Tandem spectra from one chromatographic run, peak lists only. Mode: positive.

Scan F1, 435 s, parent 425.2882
{"Mz": [82.9444, 127.0705, 139.1255, 177.0519, 181.0210, 203.0761, 269.2450, 307.1939, 307.2299, 309.1901, 325.2962, 329.1710, 337.2183, 351.2491, 371.1942, 384.3427, 385.2384, 389.2664, 390.2744, 423.2615, 423.3445, 425.2897],
 "I": [192, 234, 179, 172, 297, 350, 230, 999, 169, 209, 160, 324, 181, 213, 213, 185, 985, 160, 174, 230, 220, 545]}

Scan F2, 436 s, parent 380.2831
{"Mz": [92.9995, 99.1189, 102.9817, 120.9940, 139.0099, 140.9978, 170.1977, 187.0785, 193.0003, 289.1837, 301.1465, 307.1926, 308.1321, 309.1675, 341.1182, 341.2610, 359.2370, 363.2531, 363.3213, 365.2533, 378.2272, 380.2780],
 "I": [61, 47, 92, 211, 49, 39, 66, 40, 49, 64, 42, 999, 46, 53, 60, 43, 41, 286, 48, 107, 47, 176]}

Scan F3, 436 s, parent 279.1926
{"Mz": [95.0818, 147.1249, 149.0192, 149.1300, 153.1239, 179.1408, 183.1525, 189.1492, 197.1494, 207.0902, 221.0889, 239.8474, 245.2283, 246.1380, 263.2375, 265.2563, 277.2140, 279.1905],
 "I": [64, 152, 136, 109, 53, 62, 92, 47, 108, 99, 96, 92, 130, 69, 132, 108, 135, 999]}

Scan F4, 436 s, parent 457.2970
{"Mz": [99.0760, 155.1053, 164.1506, 170.1947, 181.1614, 210.0181, 255.1523, 292.1282, 329.1724, 330.1733, 330.2237, 333.1891, 344.2342, 356.0384, 401.1998, 402.2232, 413.2225, 434.2971, 454.2754, 455.2698, 455.3090, 457.2924],
 "I": [168, 194, 175, 199, 122, 115, 168, 182, 999, 253, 94, 101, 215, 152, 161, 159, 136, 229, 126, 206, 150, 253]}

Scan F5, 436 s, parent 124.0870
{"Mz": [81.0686, 124.0874],
 "I": [221, 999]}

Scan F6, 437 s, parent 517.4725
{"Mz": [84.0825, 95.0822, 123.1139, 157.0804, 193.1567, 194.0623, 203.1850, 282.2550, 284.9644, 330.1718, 334.3308, 378.3291, 379.2875, 379.3592, 442.3763, 444.3861, 445.3843, 451.7850, 472.2459, 515.3869, 515.4585, 517.4705],
 "I": [14, 14, 65, 21, 17, 15, 19, 13, 13, 13, 13, 28, 15, 26, 50, 136, 42, 13, 15, 15, 71, 999]}

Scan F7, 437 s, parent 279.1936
{"Mz": [111.1135, 123.1208, 125.1313, 141.1261, 151.1102, 175.1311, 184.1680, 193.1607, 211.1722, 221.1782, 224.1111, 224.9918, 243.0824, 245.2268, 247.2423, 263.2406, 264.2712, 265.2475, 277.1930, 279.1913],
 "I": [215, 45, 372, 344, 206, 56, 172, 243, 183, 192, 169, 183, 234, 429, 113, 229, 350, 254, 150, 999]}

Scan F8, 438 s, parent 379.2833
{"Mz": [97.0738, 103.0217, 113.0189, 115.0725, 157.0353, 175.0398, 190.0596, 193.0546, 195.1112, 199.1426, 231.1365, 233.2223, 304.2642, 307.1900, 359.2869, 361.1945, 361.2443, 361.3052, 362.2015, 377.2656, 377.2957, 379.2859],
 "I": [29, 72, 36, 21, 22, 20, 47, 22, 33, 36, 28, 35, 60, 151, 21, 26, 53, 22, 46, 35, 29, 999]}

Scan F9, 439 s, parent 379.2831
{"Mz": [99.0535, 103.0224, 113.1275, 192.9985, 193.0732, 252.0029, 289.1876, 305.2468, 307.1958, 326.7935, 336.1544, 342.1380, 344.2289, 358.8815, 361.1885, 377.2164, 377.2549, 377.3669, 379.2866],
 "I": [150, 196, 107, 125, 163, 83, 89, 86, 98, 88, 86, 26, 83, 24, 108, 162, 79, 156, 999]}

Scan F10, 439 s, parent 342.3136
{"Mz": [97.0644, 110.0727, 132.9308, 137.0603, 155.1797, 169.0763, 173.0844, 200.0627, 212.2007, 229.0395, 247.2458, 248.2472, 259.9798, 264.2687, 265.2513, 281.2491, 282.2784, 283.2836, 284.1035, 284.2894, 296.2095, 323.2674],
 "I": [238, 205, 161, 152, 89, 229, 193, 135, 106, 113, 479, 195, 39, 156, 209, 82, 999, 265, 67, 231, 217, 152]}

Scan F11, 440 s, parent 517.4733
{"Mz": [113.1243, 115.0224, 123.1162, 139.0768, 224.1636, 235.0923, 263.2112, 338.2410, 348.0297, 375.2104, 376.3236, 379.3334, 426.3785, 442.3653, 443.3639, 444.3794, 445.3804, 479.2899, 515.2951, 515.3494, 515.4564, 517.4716],
 "I": [10, 11, 67, 11, 10, 12, 10, 12, 15, 11, 13, 13, 12, 39, 30, 115, 15, 13, 13, 13, 186, 999]}

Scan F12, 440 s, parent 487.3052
{"Mz": [106.0003, 127.0728, 177.1637, 213.9689, 229.0752, 257.2025, 263.2064, 325.2109, 330.2666, 345.1452, 366.7839, 367.3172, 409.3031, 415.2115, 426.2281, 445.3207, 459.2878, 467.2253, 471.3299, 485.1147, 485.3099, 487.3049],
 "I": [112, 93, 135, 104, 111, 129, 111, 94, 79, 137, 150, 89, 93, 94, 97, 93, 101, 114, 108, 123, 94, 999]}

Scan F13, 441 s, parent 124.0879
{"Mz": [123.0907, 123.1178, 123.6307, 124.0890],
 "I": [296, 191, 20, 999]}

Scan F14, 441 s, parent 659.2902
{"Mz": [222.9473, 240.0552, 283.1524, 321.1731, 327.0955, 339.2496, 373.2798, 377.2072, 379.2908, 380.2789, 381.2637, 388.1552, 395.2529, 479.2807, 495.2582, 514.2182, 596.1294, 616.0797, 638.2916, 645.1769, 657.5927, 659.2865],
 "I": [54, 39, 60, 35, 33, 67, 43, 47, 50, 45, 54, 37, 52, 38, 38, 37, 41, 35, 40, 51, 34, 999]}

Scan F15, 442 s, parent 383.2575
{"Mz": [105.0520, 178.0527, 189.1538, 197.0475, 250.2053, 298.2653, 299.2593, 306.2513, 322.3254, 324.3212, 328.9134, 337.2827, 363.2542, 363.3191, 365.3060, 366.3771, 367.3408, 381.2368, 381.2803, 383.2522],
 "I": [312, 300, 225, 347, 219, 202, 139, 81, 537, 266, 485, 237, 266, 364, 335, 375, 491, 329, 364, 999]}

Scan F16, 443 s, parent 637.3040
{"Mz": [203.0536, 205.1557, 302.0250, 310.0624, 319.2235, 335.2542, 337.0211, 338.0328, 364.2528, 376.0997, 393.0909, 452.2874, 483.3124, 524.9819, 525.1796, 527.1795, 535.4094, 581.2440, 582.2509, 594.6484, 605.2859, 637.3093],
 "I": [191, 156, 133, 120, 201, 124, 422, 152, 131, 129, 270, 126, 124, 212, 873, 219, 184, 763, 219, 199, 144, 999]}

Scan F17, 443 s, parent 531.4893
{"Mz": [123.1209, 166.9702, 175.0200, 183.1338, 270.1917, 283.1624, 304.1694, 361.3119, 364.3600, 381.2862, 451.2058, 456.3694, 458.3975, 459.4090, 460.4040, 462.3296, 475.1783, 491.2035, 511.4122, 529.3326, 529.3866, 531.4869],
 "I": [48, 35, 34, 32, 40, 32, 42, 47, 31, 39, 51, 31, 127, 126, 87, 34, 32, 50, 44, 33, 32, 999]}

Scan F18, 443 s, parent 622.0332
{"Mz": [157.0856, 158.9517, 184.0767, 227.9280, 245.1111, 257.1107, 270.0080, 291.9422, 307.2144, 309.9075, 321.1996, 321.2377, 321.2739, 373.9782, 393.9624, 410.2627, 438.1254, 456.9977, 580.1865, 619.3736, 619.4928, 622.0298],
 "I": [47, 51, 57, 52, 46, 39, 66, 53, 53, 55, 41, 153, 53, 55, 52, 39, 49, 62, 44, 42, 48, 999]}

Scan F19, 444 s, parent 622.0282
{"Mz": [85.0644, 219.1667, 240.8523, 261.1070, 267.1237, 269.9447, 289.9357, 290.9286, 319.2632, 321.2328, 324.8179, 339.1867, 352.9435, 356.2747, 379.2133, 393.9634, 406.3514, 407.3091, 421.3543, 455.9807, 601.2888, 622.0279],
 "I": [71, 89, 76, 76, 82, 139, 70, 77, 81, 246, 70, 91, 74, 97, 81, 86, 98, 90, 87, 75, 83, 999]}

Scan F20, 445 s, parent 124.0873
{"Mz": [123.0645, 123.0923, 124.0868, 124.5632],
 "I": [104, 137, 999, 17]}

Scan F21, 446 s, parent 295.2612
{"Mz": [85.0630, 97.1046, 123.1169, 181.0863, 208.2108, 295.2579],
 "I": [74, 121, 106, 87, 100, 999]}

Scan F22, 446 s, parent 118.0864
{"Mz": [108.9604, 118.0858],
 "I": [81, 999]}

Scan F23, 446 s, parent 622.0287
{"Mz": [220.9877, 239.1532, 245.9362, 248.9781, 267.9947, 268.9161, 273.0332, 290.9443, 292.9206, 295.2594, 347.2928, 351.3236, 351.9303, 352.9580, 414.2440, 457.9896, 558.0057, 574.8785, 587.4535, 587.4893, 619.3690, 622.0288],
 "I": [52, 54, 59, 85, 92, 52, 61, 62, 115, 83, 58, 63, 63, 71, 60, 55, 72, 96, 63, 65, 79, 999]}

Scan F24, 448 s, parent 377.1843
{"Mz": [102.9824, 108.0797, 111.1160, 142.1364, 185.0215, 190.9378, 190.9808, 191.9806, 192.9756, 209.0120, 209.0464, 271.2436, 272.9818, 313.2023, 313.2726, 316.3008, 320.2320, 357.3137, 375.1359, 375.1943, 375.2482, 375.2854],
 "I": [347, 189, 142, 191, 106, 94, 999, 323, 307, 94, 104, 22, 138, 104, 96, 114, 34, 165, 120, 98, 70, 138]}

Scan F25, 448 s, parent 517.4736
{"Mz": [123.1157, 138.1232, 140.0684, 149.0497, 155.1440, 161.0320, 179.0672, 239.1342, 281.0562, 299.0577, 321.2766, 333.3187, 378.3431, 380.3443, 444.3787, 445.3902, 446.3976, 447.4092, 462.4533, 477.2928, 515.2530, 517.4738],
 "I": [246, 26, 38, 31, 30, 23, 29, 22, 35, 56, 22, 35, 33, 64, 234, 75, 143, 50, 24, 39, 26, 999]}

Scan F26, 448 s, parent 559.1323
{"Mz": [101.0716, 110.0594, 198.1548, 209.0303, 223.0639, 223.1274, 224.0669, 225.0547, 227.0390, 228.0466, 268.9993, 270.9934, 283.0395, 357.0671, 371.1017, 372.1008, 373.0930, 374.1056, 557.3049, 557.3432, 557.3961, 559.1301],
 "I": [25, 22, 17, 23, 52, 22, 27, 37, 24, 22, 34, 20, 18, 35, 19, 40, 92, 36, 24, 25, 21, 999]}

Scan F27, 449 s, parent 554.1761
{"Mz": [191.0089, 207.0302, 211.0961, 223.0627, 224.0650, 225.0519, 266.9963, 267.9966, 281.0497, 282.0510, 285.0101, 286.0146, 297.0838, 299.0617, 300.0653, 301.0543, 355.0666, 356.0670, 357.0675, 371.1015, 372.1015, 373.1044],
 "I": [43, 156, 46, 552, 164, 125, 207, 54, 181, 75, 116, 81, 78, 199, 75, 69, 387, 91, 109, 999, 339, 119]}

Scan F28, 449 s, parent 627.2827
{"Mz": [123.0830, 207.1117, 219.1628, 243.1188, 245.9681, 256.1655, 269.9906, 300.0239, 319.1636, 320.1740, 359.2800, 408.1681, 421.3675, 431.2601, 439.0826, 440.0851, 441.0857, 545.4081, 611.4653, 625.1132, 625.2808, 627.2850],
 "I": [239, 303, 245, 211, 307, 208, 259, 201, 198, 194, 276, 228, 262, 262, 317, 239, 999, 262, 256, 232, 910, 317]}

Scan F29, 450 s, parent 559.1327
{"Mz": [164.0828, 197.1520, 203.0398, 223.0710, 225.0599, 226.0583, 231.1537, 268.0068, 355.0721, 356.0649, 357.0625, 358.0659, 371.0996, 372.0963, 373.0970, 374.0981, 375.1036, 447.1142, 497.2859, 545.3837, 557.2634, 559.1310],
 "I": [19, 61, 19, 28, 75, 24, 18, 18, 24, 27, 35, 35, 28, 29, 68, 57, 34, 23, 24, 18, 18, 999]}

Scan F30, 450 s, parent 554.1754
{"Mz": [115.0755, 191.1033, 207.0314, 223.0647, 224.0675, 225.0520, 226.0418, 252.9635, 265.0208, 267.0003, 268.9941, 281.0506, 285.0100, 297.0798, 298.0891, 299.0628, 355.0717, 356.0697, 371.1001, 372.1019, 373.0985, 374.0945],
 "I": [124, 73, 497, 525, 122, 79, 74, 71, 115, 331, 92, 315, 264, 129, 136, 148, 752, 131, 999, 470, 343, 125]}

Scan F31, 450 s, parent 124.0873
{"Mz": [123.0895, 123.9627, 124.0365, 124.0875],
 "I": [209, 92, 128, 999]}

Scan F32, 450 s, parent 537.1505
{"Mz": [201.0844, 207.0282, 223.0610, 224.0639, 225.0672, 266.9968, 267.1147, 285.0101, 300.0642, 301.0531, 328.9980, 355.0634, 356.0700, 357.0646, 361.2075, 371.1003, 372.1079, 373.1001, 398.2051, 457.3412, 535.3507, 535.3854],
 "I": [214, 261, 544, 217, 285, 431, 224, 311, 351, 224, 236, 999, 825, 229, 236, 973, 573, 443, 238, 448, 283, 243]}

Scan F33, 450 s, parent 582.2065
{"Mz": [102.9843, 185.0834, 198.1559, 218.1625, 223.0921, 251.1283, 291.1554, 292.1562, 293.1726, 299.0554, 333.1943, 343.1492, 344.1481, 364.2289, 367.9958, 424.2520, 457.3483, 461.2919, 561.3619, 562.3918, 579.3943, 580.3977],
 "I": [353, 252, 252, 273, 252, 296, 999, 243, 726, 326, 264, 501, 442, 261, 314, 246, 572, 430, 273, 258, 439, 397]}

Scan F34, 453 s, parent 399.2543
{"Mz": [107.0502, 142.0026, 159.9752, 172.9886, 188.9926, 199.1625, 201.0851, 212.0797, 277.0715, 315.1638, 329.1805, 333.1679, 334.1700, 335.1742, 353.1762, 370.2025, 376.1888, 381.3042, 397.2173, 397.2788, 397.3105, 399.2559],
 "I": [56, 59, 81, 54, 56, 48, 49, 79, 49, 149, 71, 184, 54, 66, 69, 57, 49, 51, 89, 257, 101, 999]}

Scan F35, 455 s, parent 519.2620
{"Mz": [123.1163, 221.0451, 251.0436, 307.1061, 363.1703, 364.1674, 378.3452, 380.3499, 419.2401, 421.2432, 426.3698, 444.3844, 445.3844, 446.4001, 447.3951, 475.2988, 476.2951, 479.2648, 517.3180, 517.3923, 517.4715, 519.2594],
 "I": [78, 37, 104, 106, 165, 51, 43, 51, 50, 48, 50, 600, 100, 187, 63, 199, 33, 37, 46, 56, 964, 999]}

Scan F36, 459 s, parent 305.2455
{"Mz": [89.0570, 221.1785, 263.1897, 287.1520, 305.2423],
 "I": [94, 90, 33, 127, 999]}

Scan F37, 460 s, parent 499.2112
{"Mz": [177.0639, 187.0205, 198.0052, 226.0330, 227.0375, 228.0432, 259.1396, 260.0111, 288.0130, 289.0161, 304.0108, 305.0094, 306.0175, 311.0166, 313.0234, 331.0267, 333.0153, 472.1951, 473.1997, 484.2636, 497.2793, 497.3250],
 "I": [29, 96, 32, 36, 45, 33, 30, 31, 173, 35, 999, 91, 78, 31, 37, 86, 39, 91, 58, 36, 103, 47]}

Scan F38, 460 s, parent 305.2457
{"Mz": [177.9569, 184.0398, 225.0745, 226.1522, 245.0684, 305.2421],
 "I": [32, 105, 61, 44, 51, 999]}

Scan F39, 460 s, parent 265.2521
{"Mz": [108.0927, 109.1032, 123.1148, 135.0737, 135.1226, 136.1200, 164.1479, 177.0903, 186.9892, 187.1005, 245.1206, 247.2458, 248.2425, 265.2495],
 "I": [169, 273, 169, 31, 182, 198, 182, 245, 216, 68, 177, 455, 143, 999]}

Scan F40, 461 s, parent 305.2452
{"Mz": [83.0855, 91.0488, 135.1134, 165.1040, 223.1248, 268.9092, 276.8725, 303.2274],
 "I": [232, 894, 999, 685, 523, 546, 906, 616]}

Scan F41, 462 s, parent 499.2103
{"Mz": [224.0989, 226.0327, 227.1254, 231.9469, 232.8548, 243.1232, 304.0118, 306.0056, 313.0167, 313.0742, 382.3391, 416.1884, 441.2181, 443.2789, 459.9128, 476.4047, 481.3394, 481.3651, 496.4328, 497.2516, 497.2859, 497.3295],
 "I": [254, 228, 414, 296, 254, 544, 901, 257, 198, 328, 284, 210, 508, 207, 296, 316, 201, 234, 269, 216, 999, 547]}

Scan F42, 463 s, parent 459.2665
{"Mz": [95.1009, 120.9932, 177.0859, 183.1711, 184.0777, 215.0406, 217.0516, 257.1572, 263.0564, 271.1119, 277.0608, 291.0786, 303.3156, 345.2325, 347.1427, 348.1499, 403.1393, 403.2047, 403.2811, 404.2054, 457.2870, 459.2664],
 "I": [57, 30, 43, 30, 38, 39, 38, 42, 46, 47, 38, 610, 37, 32, 395, 59, 49, 654, 31, 157, 39, 999]}

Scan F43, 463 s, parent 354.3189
{"Mz": [109.0983, 112.0616, 133.0839, 140.0895, 147.0637, 161.0962, 170.0952, 177.0934, 233.0798, 243.2099, 249.1835, 249.2597, 250.1791, 257.2200, 309.0631, 313.2962, 314.2942, 331.3025, 331.9803, 332.3040, 349.8393, 354.3172],
 "I": [105, 133, 73, 121, 102, 376, 105, 109, 102, 115, 651, 67, 86, 93, 48, 240, 81, 999, 91, 234, 111, 735]}

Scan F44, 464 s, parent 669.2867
{"Mz": [156.0800, 187.0279, 189.0141, 193.1128, 212.0222, 251.0122, 266.0465, 268.0421, 269.0432, 270.0498, 286.0533, 287.0517, 300.0363, 336.1635, 339.1936, 386.2281, 442.2351, 454.2391, 455.2428, 456.2335, 557.2980, 653.4962],
 "I": [31, 29, 27, 35, 29, 32, 31, 115, 35, 77, 464, 73, 28, 26, 71, 32, 27, 999, 211, 63, 28, 32]}

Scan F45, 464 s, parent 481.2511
{"Mz": [123.1128, 137.0775, 162.0536, 176.9619, 223.0602, 245.2218, 249.1932, 268.2451, 335.1879, 338.3983, 345.1030, 377.2051, 381.3162, 400.2877, 439.2793, 443.4555, 450.0462, 462.4278, 463.4771, 479.2839, 479.3307, 479.4117],
 "I": [397, 327, 625, 355, 429, 238, 233, 513, 247, 336, 322, 336, 331, 233, 429, 341, 336, 233, 247, 289, 999, 401]}

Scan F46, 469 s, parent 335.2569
{"Mz": [141.0901, 149.1312, 159.1011, 177.1623, 179.1704, 193.1877, 251.2385, 253.1361, 289.2568, 299.2708, 300.2794, 304.1790, 309.2061, 315.2905, 319.2914, 333.2724, 335.2587],
 "I": [223, 204, 293, 261, 176, 269, 174, 182, 128, 231, 179, 182, 160, 266, 125, 730, 999]}

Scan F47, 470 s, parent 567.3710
{"Mz": [121.0978, 193.0900, 205.1879, 210.0915, 228.0278, 277.1781, 277.2210, 278.1760, 279.1916, 307.0777, 313.1803, 327.1623, 328.1646, 329.1698, 330.1776, 421.3468, 440.3499, 496.3509, 505.3794, 510.2594, 565.3578, 567.3694],
 "I": [57, 58, 73, 58, 73, 866, 58, 69, 430, 58, 101, 590, 91, 238, 113, 61, 61, 75, 61, 59, 61, 999]}

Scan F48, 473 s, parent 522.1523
{"Mz": [80.9473, 161.0957, 224.0380, 229.1271, 251.9803, 252.0270, 267.9724, 331.9605, 332.9560, 333.9525, 334.9540, 335.9499, 336.9634, 351.9654, 353.9580, 354.9564, 418.2321, 440.2323, 519.3783, 519.4993, 520.4355, 522.1468],
 "I": [81, 84, 105, 83, 84, 83, 114, 144, 87, 984, 120, 930, 150, 669, 999, 135, 83, 103, 237, 101, 115, 264]}

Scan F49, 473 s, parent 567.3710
{"Mz": [141.1281, 205.2132, 231.1412, 232.1177, 265.2750, 277.1193, 277.1750, 278.1803, 279.1898, 280.1930, 313.1805, 327.1576, 328.1605, 329.1449, 329.1692, 395.2296, 445.2914, 445.3097, 446.2952, 564.3778, 565.5705, 567.3679],
 "I": [20, 23, 24, 39, 24, 23, 486, 100, 33, 24, 29, 382, 115, 28, 96, 23, 47, 46, 37, 35, 33, 999]}

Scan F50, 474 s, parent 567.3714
{"Mz": [104.9778, 112.0364, 130.9975, 139.0882, 172.9768, 193.0170, 194.0271, 275.1693, 277.1773, 278.1791, 279.1910, 327.1623, 328.1635, 329.1749, 356.2860, 445.2997, 525.1782, 525.3187, 530.4089, 551.4489, 565.4720, 567.3654],
 "I": [25, 26, 22, 25, 29, 24, 28, 23, 686, 158, 113, 337, 41, 67, 34, 34, 23, 32, 25, 48, 26, 999]}

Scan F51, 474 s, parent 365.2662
{"Mz": [95.0814, 159.1185, 175.1482, 180.1106, 219.2061, 223.2060, 259.2355, 262.2624, 319.1124, 323.2390, 325.3013, 325.9361, 360.7844, 363.2711, 363.3203, 365.2639],
 "I": [146, 122, 147, 149, 118, 153, 60, 130, 101, 123, 31, 96, 22, 94, 110, 999]}

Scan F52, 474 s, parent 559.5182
{"Mz": [81.0721, 120.9955, 162.9057, 167.1802, 169.0691, 183.0990, 183.1697, 184.1774, 195.1384, 221.2339, 228.0540, 249.1379, 306.0321, 316.1606, 320.2903, 375.3957, 379.2064, 421.3795, 487.4350, 545.3856, 557.4937, 559.5148],
 "I": [53, 87, 55, 97, 70, 49, 57, 54, 49, 55, 51, 49, 60, 52, 48, 63, 54, 67, 67, 77, 55, 999]}

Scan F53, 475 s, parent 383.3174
{"Mz": [127.1045, 139.1121, 183.1691, 191.0805, 201.1668, 212.2004, 263.8339, 271.1165, 292.2682, 293.1473, 311.1367, 320.9844, 323.2935, 326.0310, 363.2600, 363.3225, 367.3312, 381.3307],
 "I": [154, 560, 867, 165, 736, 790, 999, 691, 626, 395, 450, 516, 966, 604, 461, 406, 527, 747]}

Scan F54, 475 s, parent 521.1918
{"Mz": [123.1176, 193.0803, 227.0557, 231.1991, 275.1231, 278.0962, 291.2080, 333.9643, 353.9576, 403.3167, 405.3337, 432.4016, 446.4000, 447.4531, 489.0612, 501.2201, 503.3027, 507.4133, 519.3195, 519.3760, 519.4841, 521.1874],
 "I": [63, 57, 57, 72, 79, 56, 114, 57, 60, 74, 57, 70, 57, 57, 85, 64, 57, 59, 237, 141, 146, 999]}

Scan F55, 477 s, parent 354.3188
{"Mz": [77.0048, 81.0731, 97.0441, 101.0443, 111.0611, 113.0742, 119.0328, 131.0882, 145.1179, 147.0878, 149.1004, 181.1671, 249.1905, 287.9534, 296.2735, 313.2844, 328.0280, 331.3046, 332.2924, 339.2747, 352.2555, 354.3201],
 "I": [129, 77, 290, 119, 84, 139, 75, 114, 88, 74, 102, 74, 74, 73, 93, 188, 72, 751, 106, 80, 77, 999]}

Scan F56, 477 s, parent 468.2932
{"Mz": [95.0828, 111.1149, 123.0777, 151.1115, 167.0215, 186.1896, 188.0255, 213.0593, 214.0845, 217.1531, 247.0171, 267.0624, 268.0350, 298.0566, 314.1268, 315.1293, 329.1907, 407.2934, 427.8189, 446.2125, 465.3547, 466.3164],
 "I": [579, 500, 650, 912, 539, 642, 626, 618, 571, 611, 611, 825, 706, 999, 468, 555, 539, 476, 571, 611, 531, 777]}

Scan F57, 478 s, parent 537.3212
{"Mz": [139.0830, 151.1476, 153.1313, 211.2131, 228.1427, 254.2522, 257.1913, 264.0638, 282.2769, 300.3150, 307.1510, 308.2276, 399.2592, 420.2431, 430.3361, 459.4045, 483.2663, 495.2557, 534.3901, 535.3599, 535.3994, 537.3231],
 "I": [140, 135, 214, 119, 184, 121, 136, 138, 144, 159, 108, 146, 119, 106, 133, 129, 106, 169, 159, 131, 112, 999]}

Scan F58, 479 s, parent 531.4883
{"Mz": [101.0685, 109.0963, 123.1133, 163.0646, 167.1384, 179.1014, 207.1026, 222.1436, 228.1176, 277.2030, 307.1063, 343.1837, 363.1633, 391.3248, 421.3260, 458.4102, 459.4023, 497.3867, 498.3851, 511.4328, 529.4066, 531.4951],
 "I": [226, 197, 266, 219, 202, 226, 264, 217, 195, 233, 213, 190, 224, 255, 990, 436, 534, 582, 299, 255, 188, 999]}

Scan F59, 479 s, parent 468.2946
{"Mz": [114.0933, 127.1119, 165.1513, 217.1278, 237.1470, 257.1502, 265.2514, 282.0750, 283.2573, 287.1190, 299.1934, 324.2336, 362.1011, 366.3482, 409.1982, 425.1375, 428.5035, 450.1173, 452.0263, 465.2956, 466.3733, 468.2951],
 "I": [573, 875, 550, 558, 341, 573, 519, 542, 480, 310, 782, 472, 496, 519, 464, 395, 279, 325, 488, 472, 534, 999]}

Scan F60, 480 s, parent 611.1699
{"Mz": [207.0311, 223.0627, 224.0643, 225.0463, 266.9988, 268.0006, 281.0476, 282.0512, 285.0129, 286.0065, 299.0603, 341.0131, 355.0707, 356.0632, 357.0680, 359.0245, 361.0238, 371.0979, 372.1080, 373.0990, 445.1213, 447.1111],
 "I": [102, 487, 149, 191, 224, 119, 181, 148, 146, 99, 186, 184, 999, 263, 188, 154, 100, 836, 283, 358, 215, 124]}

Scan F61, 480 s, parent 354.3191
{"Mz": [95.0826, 98.9183, 99.0647, 111.0617, 112.1077, 115.0758, 118.0670, 131.0912, 157.1054, 165.1624, 191.1861, 203.1651, 239.1853, 249.1832, 288.8722, 295.2869, 313.2930, 331.3039, 332.3064, 337.2986, 352.2945, 354.3193],
 "I": [114, 108, 212, 86, 136, 126, 93, 188, 169, 107, 131, 108, 93, 231, 139, 231, 353, 999, 184, 83, 190, 648]}

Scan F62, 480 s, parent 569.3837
{"Mz": [123.1158, 229.0836, 277.1789, 278.1851, 279.1960, 292.2167, 308.0738, 327.1641, 328.1697, 329.1760, 349.2776, 350.3524, 443.4715, 471.4243, 472.4930, 480.3752, 498.4323, 499.4404, 526.9835, 540.2285, 567.3701, 569.3784],
 "I": [69, 46, 901, 109, 117, 39, 45, 437, 92, 101, 49, 39, 34, 40, 37, 34, 93, 49, 38, 35, 999, 656]}

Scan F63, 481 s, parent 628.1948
{"Mz": [113.0683, 223.0638, 224.0621, 226.0597, 267.0038, 267.9960, 281.0472, 285.0098, 289.0686, 299.0695, 341.0263, 355.0715, 356.0371, 356.0764, 357.0859, 359.0380, 371.1008, 372.1040, 373.0907, 445.1214, 446.1103, 515.2997],
 "I": [135, 716, 186, 128, 168, 164, 251, 297, 155, 296, 241, 687, 148, 344, 164, 182, 999, 373, 228, 176, 147, 204]}

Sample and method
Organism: Homo sapiens
MS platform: maXis
Preparation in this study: Saliva extracted with methanol-water (4:1); reverse-phase C18 LC-MS/MS, positive electrospray ionisation, maXis QTOF; features processed with MZmine2 and GNPS.
Run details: extract: methanol-water (4:1); dentition stage: Mixed; method: C18 reverse phase, ESI positive, maXis; material: saliva; clinical group: healthy, caries free
Dataset: Children Saliva
Accession: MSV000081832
